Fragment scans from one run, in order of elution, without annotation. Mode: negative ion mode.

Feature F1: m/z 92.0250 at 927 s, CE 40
65.0139[100]
92.0250[95]

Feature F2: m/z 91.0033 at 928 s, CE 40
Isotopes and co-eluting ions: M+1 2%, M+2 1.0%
65.0139[100]
74.9700[77]

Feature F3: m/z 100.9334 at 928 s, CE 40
100.9334[100]
83.9305[2]

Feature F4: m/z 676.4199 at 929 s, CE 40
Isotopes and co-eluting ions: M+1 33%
109.0661[100]
669.2098[70]
408.0233[60]
78.9586[55]
171.1956[55]
110.1468[51]

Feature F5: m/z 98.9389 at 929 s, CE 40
98.9389[100]
76.0580[2]
78.9585[2]

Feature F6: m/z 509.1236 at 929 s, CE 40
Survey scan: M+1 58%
99.9258[100]
509.1247[80]
177.9400[36]
281.1115[27]
115.9205[26]
506.6065[25]
308.0534[22]
155.8058[21]
189.1680[19]

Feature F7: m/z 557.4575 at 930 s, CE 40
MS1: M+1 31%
557.4557[100]
308.2356[56]
498.7434[54]
92.9772[42]

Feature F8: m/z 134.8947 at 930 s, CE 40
134.8947[100]
99.9258[9]

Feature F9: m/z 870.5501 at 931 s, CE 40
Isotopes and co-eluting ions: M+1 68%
112.9856[100]
683.8285[47]
720.3064[47]
168.0925[41]
93.0385[38]

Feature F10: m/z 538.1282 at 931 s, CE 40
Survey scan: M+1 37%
99.9257[100]
240.1090[31]
233.9025[29]
170.8921[27]

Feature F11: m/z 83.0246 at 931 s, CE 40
83.0247[100]
68.0010[3]
66.9586[1]
56.0529[1]

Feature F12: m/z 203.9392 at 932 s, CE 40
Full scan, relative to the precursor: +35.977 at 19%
106.0411[100]
203.9400[16]
153.9870[7]
107.0361[7]

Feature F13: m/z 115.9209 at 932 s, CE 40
99.9258[100]
97.9311[8]

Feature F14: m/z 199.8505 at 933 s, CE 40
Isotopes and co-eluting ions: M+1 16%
199.8515[100]
99.9256[82]
162.8391[24]
164.8356[9]
75.0990[6]
162.1528[6]
51.9917[6]

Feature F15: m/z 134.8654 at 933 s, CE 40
134.8660[100]
99.9258[55]

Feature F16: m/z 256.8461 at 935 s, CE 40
116.9286[100]
99.9257[10]

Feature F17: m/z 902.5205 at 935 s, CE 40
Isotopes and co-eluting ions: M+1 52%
116.9286[100]

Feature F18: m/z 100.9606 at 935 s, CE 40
100.9608[100]
83.9303[6]

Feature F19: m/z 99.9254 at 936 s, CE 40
99.9255[100]
97.9312[9]

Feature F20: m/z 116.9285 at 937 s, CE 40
116.9286[100]
99.9258[34]

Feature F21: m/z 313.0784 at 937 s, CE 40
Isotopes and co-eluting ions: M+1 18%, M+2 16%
91.0217[100]
93.0013[39]
74.9904[35]

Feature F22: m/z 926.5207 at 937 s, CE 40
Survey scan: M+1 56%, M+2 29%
116.9286[100]
99.9258[6]

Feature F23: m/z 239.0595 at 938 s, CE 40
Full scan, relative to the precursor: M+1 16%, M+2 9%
223.0291[100]
91.0218[15]
74.9901[14]
93.0012[12]
149.0097[8]
206.9973[4]

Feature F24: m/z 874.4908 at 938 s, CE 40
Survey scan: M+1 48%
116.9285[100]

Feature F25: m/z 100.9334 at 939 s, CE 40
100.9334[100]
83.9306[1]

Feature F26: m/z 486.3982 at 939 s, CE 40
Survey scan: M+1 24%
308.2375[100]
419.6924[94]
91.9706[92]
212.1261[92]
115.1052[90]
177.9853[88]
147.9534[79]

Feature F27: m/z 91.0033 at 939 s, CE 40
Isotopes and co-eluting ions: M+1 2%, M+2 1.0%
65.0139[100]
56.5562[47]
84.4306[44]
57.6104[42]
56.7259[41]

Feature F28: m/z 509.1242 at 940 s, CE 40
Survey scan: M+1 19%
99.9255[100]
509.1239[55]
177.9027[46]
425.1272[46]
379.0795[45]
425.1769[43]
193.7659[41]

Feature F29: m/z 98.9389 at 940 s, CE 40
98.9389[100]
78.9855[2]
51.9924[2]
83.0154[2]
96.9840[2]

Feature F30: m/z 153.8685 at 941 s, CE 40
153.8689[100]
64.9454[6]
86.2167[4]
118.9003[4]
57.3056[4]

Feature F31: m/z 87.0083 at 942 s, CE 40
87.0083[100]
81.8933[12]
68.9623[12]
58.0896[12]
76.0561[12]
62.0364[11]
54.9901[11]
56.9680[10]
56.0370[10]
50.9500[10]
73.8976[10]
70.0143[10]

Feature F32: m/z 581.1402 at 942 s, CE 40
223.0282[100]
91.0218[63]
347.0485[60]
435.8849[58]
138.8962[58]
110.0504[54]

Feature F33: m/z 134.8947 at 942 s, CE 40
134.8947[100]
99.9257[8]

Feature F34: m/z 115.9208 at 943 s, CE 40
99.9258[100]
97.9311[10]

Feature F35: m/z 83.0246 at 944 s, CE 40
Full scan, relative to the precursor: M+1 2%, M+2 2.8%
83.0247[100]
66.9585[2]
68.0008[1]
73.0304[1]

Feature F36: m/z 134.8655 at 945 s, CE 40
134.8660[100]
99.9257[74]

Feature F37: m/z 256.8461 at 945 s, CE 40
116.9286[100]
99.9258[9]

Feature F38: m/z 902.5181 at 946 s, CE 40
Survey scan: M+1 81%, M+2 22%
116.9286[100]
99.9262[4]

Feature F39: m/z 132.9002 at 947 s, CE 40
132.9005[100]
65.0139[7]
97.9310[7]
91.0296[2]
106.0407[2]
67.0295[2]
115.9206[1]

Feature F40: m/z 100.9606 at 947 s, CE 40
100.9608[100]
83.9304[10]

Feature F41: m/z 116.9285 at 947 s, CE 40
116.9286[100]
99.9258[35]

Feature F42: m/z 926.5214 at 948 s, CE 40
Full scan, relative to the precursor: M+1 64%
116.9286[100]
99.9258[9]

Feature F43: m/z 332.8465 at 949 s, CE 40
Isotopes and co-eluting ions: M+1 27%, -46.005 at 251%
116.9286[100]
99.9258[69]
174.8636[46]
189.8331[23]
221.8605[23]
308.0704[22]

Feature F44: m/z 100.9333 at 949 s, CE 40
100.9334[100]
83.9302[1]

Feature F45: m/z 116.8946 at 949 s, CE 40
99.9258[100]

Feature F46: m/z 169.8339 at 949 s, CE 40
134.8656[100]
132.8679[32]
134.8947[14]

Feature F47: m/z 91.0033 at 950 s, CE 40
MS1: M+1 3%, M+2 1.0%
65.0137[100]
71.5201[61]

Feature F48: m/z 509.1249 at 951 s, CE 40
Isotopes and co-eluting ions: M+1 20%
99.9258[100]
177.9032[90]
177.9405[73]
196.7792[54]
436.7407[53]
50.9786[48]
68.8904[46]
61.8883[44]

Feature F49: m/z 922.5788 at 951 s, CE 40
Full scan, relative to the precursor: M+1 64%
112.9860[100]
92.0805[73]
97.9439[21]
173.5736[20]
127.4252[18]
77.4554[17]

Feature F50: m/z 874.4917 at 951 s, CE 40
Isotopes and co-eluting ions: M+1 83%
116.9286[100]
367.8609[4]

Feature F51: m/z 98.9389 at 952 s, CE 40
98.9389[100]
68.9605[2]

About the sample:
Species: Canis lupus familiaris
Mass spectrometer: Thermo Q Exactive Orbitrap
Study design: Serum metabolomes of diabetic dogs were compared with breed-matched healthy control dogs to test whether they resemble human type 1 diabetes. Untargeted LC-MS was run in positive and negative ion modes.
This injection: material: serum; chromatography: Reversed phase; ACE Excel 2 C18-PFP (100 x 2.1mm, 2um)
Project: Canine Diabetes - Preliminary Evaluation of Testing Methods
